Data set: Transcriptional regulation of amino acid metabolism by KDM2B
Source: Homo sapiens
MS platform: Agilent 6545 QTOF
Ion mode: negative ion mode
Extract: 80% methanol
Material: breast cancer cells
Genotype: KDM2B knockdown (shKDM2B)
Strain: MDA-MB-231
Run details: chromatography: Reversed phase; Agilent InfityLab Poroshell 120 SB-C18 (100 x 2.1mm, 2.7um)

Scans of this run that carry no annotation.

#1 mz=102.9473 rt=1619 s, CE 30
87.9245 (100)
80.0982 (49)
68.5878 (44)
61.6584 (46)

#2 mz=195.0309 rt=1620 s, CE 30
195.0327 (3)
193.0153 (5)
190.9990 (6)
165.8918 (5)
160.8403 (100)
158.8449 (3)
148.9167 (5)
130.9911 (14)
119.0140 (3)
118.8981 (18)
116.9981 (6)
103.9190 (4)
92.9276 (37)
90.9320 (3)
89.0034 (13)
61.0087 (5)

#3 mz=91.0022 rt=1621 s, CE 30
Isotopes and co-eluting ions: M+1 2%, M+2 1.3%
76.9348 (51)
74.2959 (50)
71.4124 (100)
65.5021 (52)

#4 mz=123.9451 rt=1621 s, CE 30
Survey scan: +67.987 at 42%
112.4095 (90)
67.5987 (98)
66.9617 (99)
62.1192 (100)
55.2723 (93)
54.4910 (90)

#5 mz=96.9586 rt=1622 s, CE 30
96.9584 (100)
91.0489 (1)
83.0803 (1)
79.9556 (4)
78.9574 (36)
56.0486 (1)

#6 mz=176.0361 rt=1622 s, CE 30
176.0338 (10)
174.0090 (4)
147.9630 (2)
146.9604 (9)
146.0257 (59)
145.0301 (6)
133.0305 (12)
132.0338 (2)
131.0151 (6)
117.0353 (2)
115.9193 (3)
103.9190 (5)
101.0035 (100)
100.0076 (28)
90.9320 (4)
75.0074 (4)
72.9916 (3)

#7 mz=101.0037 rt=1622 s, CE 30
101.0036 (100)
85.1487 (8)
71.2843 (20)

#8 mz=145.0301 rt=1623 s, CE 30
145.0302 (100)
101.9509 (7)
101.0036 (17)
87.0244 (14)
72.9685 (6)
50.9788 (6)

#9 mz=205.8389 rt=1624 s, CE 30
205.8398 (5)
202.9276 (16)
176.9703 (5)
176.0361 (5)
161.8490 (58)
160.9525 (5)
160.8403 (39)
159.0083 (7)
157.8619 (100)
130.9422 (22)
125.8718 (83)
103.9190 (8)
101.9235 (4)
101.0036 (10)
87.9245 (6)
85.9291 (4)
75.0074 (5)
72.9916 (5)

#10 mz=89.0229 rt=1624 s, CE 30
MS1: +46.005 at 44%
89.0232 (100)
80.2180 (9)
78.7767 (7)
73.5388 (7)
71.2433 (18)
60.9915 (11)
59.0124 (10)
51.4715 (8)

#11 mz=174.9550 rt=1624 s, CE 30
146.9593 (92)
146.0260 (30)
145.0286 (16)
130.9426 (100)
118.9647 (8)
117.0353 (3)
116.9273 (3)
104.9271 (3)
103.9189 (15)
101.0036 (47)
100.0080 (18)
87.9245 (3)
87.0244 (2)
75.0074 (9)
72.9917 (13)

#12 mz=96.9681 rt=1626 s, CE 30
88.0694 (2)
79.9555 (12)
78.9574 (100)
73.0289 (2)
65.0703 (2)

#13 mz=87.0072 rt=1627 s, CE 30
87.0074 (100)
72.6968 (32)
72.2922 (30)
69.8484 (31)
63.8670 (35)

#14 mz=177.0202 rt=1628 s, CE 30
177.0194 (5)
175.0040 (17)
174.0090 (2)
146.0258 (31)
141.8669 (8)
134.8926 (4)
133.0307 (16)
131.0150 (7)
118.8984 (11)
116.9273 (5)
115.9193 (4)
113.0008 (3)
103.9190 (2)
101.0035 (100)
100.0079 (9)
92.9938 (2)
90.9320 (6)

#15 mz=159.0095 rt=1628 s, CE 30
159.0102 (100)
155.8645 (2)
141.8672 (3)
130.9825 (5)
121.0457 (1)
101.0036 (20)
100.0069 (7)
97.0644 (1)
87.9237 (1)
71.9784 (2)

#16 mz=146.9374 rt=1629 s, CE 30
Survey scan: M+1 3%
103.9190 (11)
102.9472 (100)
90.9320 (8)
87.9237 (52)
53.9156 (8)

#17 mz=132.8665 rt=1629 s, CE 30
132.8665 (100)
122.7795 (5)
99.9850 (5)
94.1537 (5)

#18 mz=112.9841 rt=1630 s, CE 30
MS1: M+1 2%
112.9837 (6)
68.9943 (100)

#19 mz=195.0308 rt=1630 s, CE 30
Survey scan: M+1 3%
195.0301 (4)
193.0153 (4)
190.9990 (4)
165.8918 (7)
160.8403 (100)
148.9167 (5)
147.9272 (4)
146.0242 (3)
130.9909 (12)
118.8983 (19)
116.9981 (7)
107.9142 (4)
92.9275 (42)
90.9320 (3)
89.0034 (15)
75.0074 (4)
72.0932 (4)
61.0087 (7)

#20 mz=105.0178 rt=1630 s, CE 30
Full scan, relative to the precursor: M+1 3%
105.0178 (100)
87.9238 (10)
75.0074 (9)
72.9916 (61)
59.0124 (15)

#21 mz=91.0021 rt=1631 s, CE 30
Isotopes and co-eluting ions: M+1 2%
71.6482 (100)
71.4021 (66)
56.6520 (66)
51.4239 (61)

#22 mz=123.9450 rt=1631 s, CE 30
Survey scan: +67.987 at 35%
76.0981 (48)
71.4130 (100)

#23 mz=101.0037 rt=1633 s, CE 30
101.0036 (100)
99.1341 (9)
73.9913 (8)
72.3354 (10)
60.1757 (9)
57.2940 (8)
56.1155 (8)

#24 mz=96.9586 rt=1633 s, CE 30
96.9584 (100)
79.9555 (4)
78.9574 (35)

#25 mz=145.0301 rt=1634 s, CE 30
145.0299 (100)
101.0036 (16)
91.9522 (8)
87.0244 (23)

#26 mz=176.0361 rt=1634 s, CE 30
176.0341 (9)
174.0090 (4)
146.9592 (9)
146.0257 (66)
145.0284 (6)
133.0307 (11)
131.9446 (3)
131.0145 (10)
130.0180 (2)
103.9190 (6)
101.0035 (100)
100.0076 (27)
92.9947 (2)
90.9320 (4)
87.9237 (3)
75.0074 (5)
72.9916 (5)

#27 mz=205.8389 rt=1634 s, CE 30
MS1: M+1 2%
202.9274 (14)
176.9703 (7)
162.9819 (5)
161.8490 (49)
160.9525 (6)
160.8403 (39)
159.0083 (8)
157.8619 (100)
130.9423 (18)
125.8718 (67)
115.9430 (5)
103.9190 (7)
101.9235 (7)
101.0036 (9)
87.9237 (6)
85.9283 (5)
75.0074 (4)
72.9916 (5)

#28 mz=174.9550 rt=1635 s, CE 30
146.9593 (73)
146.0261 (24)
145.0285 (14)
131.9431 (3)
130.9427 (100)
118.9647 (8)
117.0353 (4)
104.9271 (4)
103.9191 (10)
101.0037 (36)
100.0078 (19)
75.0074 (7)
72.9916 (10)

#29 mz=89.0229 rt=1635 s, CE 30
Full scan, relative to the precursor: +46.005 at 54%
89.0225 (100)
72.9916 (9)
60.9915 (16)
59.0124 (9)

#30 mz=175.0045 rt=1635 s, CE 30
147.9630 (2)
146.9593 (70)
146.0257 (30)
145.0283 (13)
130.9427 (100)
118.9646 (8)
117.0353 (5)
104.9271 (2)
103.9188 (11)
102.9472 (2)
101.0037 (36)
100.0078 (19)
87.9237 (3)
75.0075 (8)
72.9918 (12)

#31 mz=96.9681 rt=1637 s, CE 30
90.6825 (3)
79.9557 (13)
78.9574 (100)
71.3506 (5)

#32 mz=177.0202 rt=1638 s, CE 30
177.0197 (8)
175.0037 (19)
174.0090 (3)
147.0285 (2)
146.0257 (30)
141.8671 (10)
134.8941 (3)
133.0295 (14)
131.0151 (6)
118.8982 (7)
116.9273 (3)
115.9193 (5)
113.0008 (2)
103.9190 (3)
101.0036 (100)
100.0076 (11)
92.9947 (3)
90.9320 (5)

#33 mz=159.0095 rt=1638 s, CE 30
159.0102 (100)
155.8645 (2)
153.8684 (1)
141.8672 (2)
130.9824 (4)
127.8683 (1)
114.9874 (1)
101.0036 (16)
100.0071 (5)
87.9237 (1)
70.8887 (1)

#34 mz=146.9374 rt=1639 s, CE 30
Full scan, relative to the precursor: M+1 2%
103.6252 (9)
102.9472 (100)
87.9238 (37)
75.0438 (8)
71.2541 (22)
60.2981 (8)
50.2357 (9)

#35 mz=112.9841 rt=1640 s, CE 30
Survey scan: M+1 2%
112.9837 (6)
71.3912 (2)
68.9942 (100)

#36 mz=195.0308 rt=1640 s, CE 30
195.0301 (4)
193.0153 (5)
190.9990 (4)
165.8918 (4)
164.8972 (2)
160.8403 (100)
158.8449 (2)
148.9185 (5)
130.9911 (10)
118.8982 (12)
116.9981 (4)
92.9276 (28)
89.0034 (11)
75.0074 (3)
61.0087 (4)

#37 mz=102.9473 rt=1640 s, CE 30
87.9238 (95)
84.0395 (41)
81.9844 (40)
71.3420 (100)
62.7566 (46)
56.8486 (41)

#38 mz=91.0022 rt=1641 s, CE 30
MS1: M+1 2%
71.1977 (100)
54.1598 (40)

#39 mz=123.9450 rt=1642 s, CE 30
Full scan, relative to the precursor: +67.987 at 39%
87.9238 (100)
77.6697 (93)
65.5051 (93)

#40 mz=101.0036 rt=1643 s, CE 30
101.0035 (100)
82.0986 (8)
67.9071 (8)

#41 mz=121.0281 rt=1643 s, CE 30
121.0282 (100)
89.4759 (5)
76.5484 (5)
70.7575 (5)
62.0728 (6)
51.2818 (5)
50.5936 (5)

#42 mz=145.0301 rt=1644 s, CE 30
145.0301 (100)
103.9190 (9)
101.0036 (18)
87.0244 (20)
55.0194 (7)

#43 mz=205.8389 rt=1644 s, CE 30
205.8398 (7)
202.9274 (12)
176.9703 (7)
176.0361 (5)
161.8489 (51)
160.9525 (5)
160.8399 (36)
159.0083 (5)
157.8619 (100)
130.9425 (17)
125.8717 (74)
118.8983 (5)
117.0353 (4)
103.9190 (6)
101.9235 (5)
101.0036 (6)
75.0074 (7)
72.9916 (6)

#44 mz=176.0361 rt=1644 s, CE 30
176.0341 (9)
174.0090 (5)
147.9630 (3)
146.9593 (11)
146.0258 (69)
145.0284 (8)
133.0308 (10)
131.9446 (3)
131.0137 (7)
118.9647 (2)
103.9190 (4)
101.0036 (100)
100.0077 (33)
92.9938 (2)
90.9320 (3)
75.0074 (2)
72.9916 (4)

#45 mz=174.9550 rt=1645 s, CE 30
146.9593 (100)
146.0260 (36)
145.0283 (17)
132.0323 (3)
130.9427 (99)
118.9647 (7)
117.0353 (5)
116.0378 (2)
104.9271 (2)
103.9191 (15)
101.0036 (52)
100.0078 (24)
75.0076 (11)
72.9916 (19)

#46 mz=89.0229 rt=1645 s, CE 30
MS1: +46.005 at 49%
89.0232 (100)
83.8127 (7)
83.5289 (7)
71.6926 (15)
60.9915 (11)
51.1622 (7)

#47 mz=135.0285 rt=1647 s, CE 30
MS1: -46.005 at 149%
135.0280 (100)
103.9190 (89)
81.0684 (95)
63.9649 (87)
50.0398 (85)

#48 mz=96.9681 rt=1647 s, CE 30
79.9557 (12)
78.9574 (100)
72.9679 (3)

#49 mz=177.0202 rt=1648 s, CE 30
177.0194 (10)
175.0032 (18)
174.0068 (2)
147.0285 (3)
146.0256 (38)
141.8672 (7)
134.8941 (2)
133.0293 (17)
132.0338 (4)
131.0151 (7)
118.8983 (7)
115.9193 (2)
113.0008 (5)
103.9190 (2)
101.0035 (100)
100.0076 (13)
90.9320 (4)

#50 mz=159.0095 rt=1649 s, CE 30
159.0102 (100)
155.8645 (2)
141.8672 (1)
130.9825 (4)
115.0190 (1)
101.0035 (16)
100.0078 (6)
97.0644 (1)
71.9790 (1)

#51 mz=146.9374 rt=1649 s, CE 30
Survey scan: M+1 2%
130.0673 (12)
107.9270 (13)
103.9190 (13)
102.9470 (100)
101.0045 (13)
87.9238 (54)

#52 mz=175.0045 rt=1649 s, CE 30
163.9413 (3)
147.9630 (3)
146.9592 (100)
146.0258 (39)
145.0285 (17)
132.0338 (4)
130.9427 (81)
130.0180 (2)
118.9647 (7)
117.0353 (5)
104.9271 (2)
103.9191 (13)
101.0036 (48)
100.0078 (26)
87.9237 (3)
75.0074 (9)
72.9918 (13)

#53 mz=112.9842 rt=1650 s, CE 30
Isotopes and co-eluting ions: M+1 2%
112.9837 (5)
71.3918 (4)
68.9943 (100)

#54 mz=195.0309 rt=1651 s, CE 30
195.0301 (4)
193.0153 (5)
190.9990 (2)
165.8918 (6)
160.8403 (100)
158.8468 (2)
148.9185 (5)
130.9909 (8)
119.0140 (2)
118.8983 (12)
116.9993 (4)
92.9275 (28)
89.0034 (15)
75.0074 (3)
61.0087 (5)

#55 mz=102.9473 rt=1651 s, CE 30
87.9238 (100)
76.2071 (60)
72.9691 (77)

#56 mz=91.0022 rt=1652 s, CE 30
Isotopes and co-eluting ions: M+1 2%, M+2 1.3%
72.9916 (74)
72.0944 (100)

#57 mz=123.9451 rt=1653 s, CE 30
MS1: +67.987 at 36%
119.0817 (50)
71.5925 (48)
71.4124 (100)

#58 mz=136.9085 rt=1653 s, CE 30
125.1556 (40)
108.8980 (62)
92.9190 (100)

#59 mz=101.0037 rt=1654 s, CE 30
101.0035 (100)
79.8892 (7)
71.0907 (15)
53.9314 (7)

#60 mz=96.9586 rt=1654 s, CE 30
96.9584 (100)
79.9556 (4)
78.9574 (39)
72.9674 (1)

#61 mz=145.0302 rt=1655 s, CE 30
145.0301 (100)
107.9514 (8)
106.0254 (6)
103.9190 (8)
101.0036 (25)
87.0245 (37)

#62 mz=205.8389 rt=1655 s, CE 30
202.9270 (8)
176.9703 (6)
176.0361 (5)
162.9819 (3)
161.8490 (45)
160.9525 (5)
160.8401 (34)
159.0083 (8)
157.8620 (100)
130.9426 (10)
125.8717 (65)
117.0353 (3)
103.9190 (7)
101.0036 (8)
87.9237 (5)
85.9283 (3)
75.0074 (9)
72.9916 (4)

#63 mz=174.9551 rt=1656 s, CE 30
146.9593 (100)
146.0258 (29)
145.0285 (19)
130.9426 (84)
118.9647 (9)
117.0353 (5)
104.9260 (3)
103.9190 (12)
101.0036 (51)
100.0069 (23)
90.9049 (2)
75.0073 (11)
72.9917 (18)

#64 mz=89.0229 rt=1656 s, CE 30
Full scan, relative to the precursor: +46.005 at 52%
89.0233 (100)
85.9661 (7)
80.5468 (8)
71.6931 (16)
60.9915 (17)

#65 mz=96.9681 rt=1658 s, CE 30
79.9556 (11)
78.9574 (100)

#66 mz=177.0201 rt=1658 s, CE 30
177.0192 (10)
175.0038 (19)
147.0285 (3)
146.0257 (29)
141.8668 (11)
134.8926 (3)
134.0260 (2)
133.0305 (13)
132.0338 (3)
131.0151 (5)
118.8983 (6)
115.9193 (4)
103.9190 (2)
101.0035 (100)
100.0077 (14)
92.9947 (3)
90.9320 (6)
71.0520 (5)

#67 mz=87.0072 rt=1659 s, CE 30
87.0074 (100)
72.9685 (36)
52.3269 (29)
50.9153 (31)

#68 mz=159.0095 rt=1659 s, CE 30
159.0102 (100)
155.8645 (1)
130.9824 (3)
114.9874 (2)
113.8797 (1)
101.0036 (17)
100.0078 (6)
71.9807 (1)

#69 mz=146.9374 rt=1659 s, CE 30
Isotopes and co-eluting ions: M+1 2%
102.9473 (100)
100.2986 (13)
90.9320 (16)
87.9238 (39)
86.8499 (15)
73.6125 (14)
71.5563 (14)
71.2547 (43)
66.6143 (12)

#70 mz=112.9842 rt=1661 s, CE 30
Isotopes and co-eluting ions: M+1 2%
112.9848 (6)
68.9943 (100)

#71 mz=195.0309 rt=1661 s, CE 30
195.0327 (3)
193.0153 (6)
190.9990 (5)
165.8918 (3)
160.8403 (100)
158.8449 (2)
148.9185 (2)
147.9254 (2)
130.9910 (9)
119.0152 (2)
118.8983 (10)
116.9981 (4)
107.9142 (2)
92.9275 (23)
91.9196 (2)
89.0033 (9)
61.0087 (6)

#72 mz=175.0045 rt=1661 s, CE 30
146.9593 (100)
146.0257 (44)
145.0285 (18)
132.0338 (5)
130.9427 (82)
118.9647 (10)
117.0353 (4)
104.9271 (3)
103.9191 (11)
101.0036 (50)
100.0068 (26)
75.0075 (8)
72.9917 (15)

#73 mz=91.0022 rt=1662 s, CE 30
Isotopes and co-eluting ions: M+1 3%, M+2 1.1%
71.3409 (100)
62.5435 (39)
60.5382 (42)
55.8224 (39)
55.2064 (39)
52.2583 (40)

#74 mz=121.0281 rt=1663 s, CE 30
121.0282 (100)
83.4052 (5)
72.1525 (10)
69.0562 (4)
63.1170 (4)
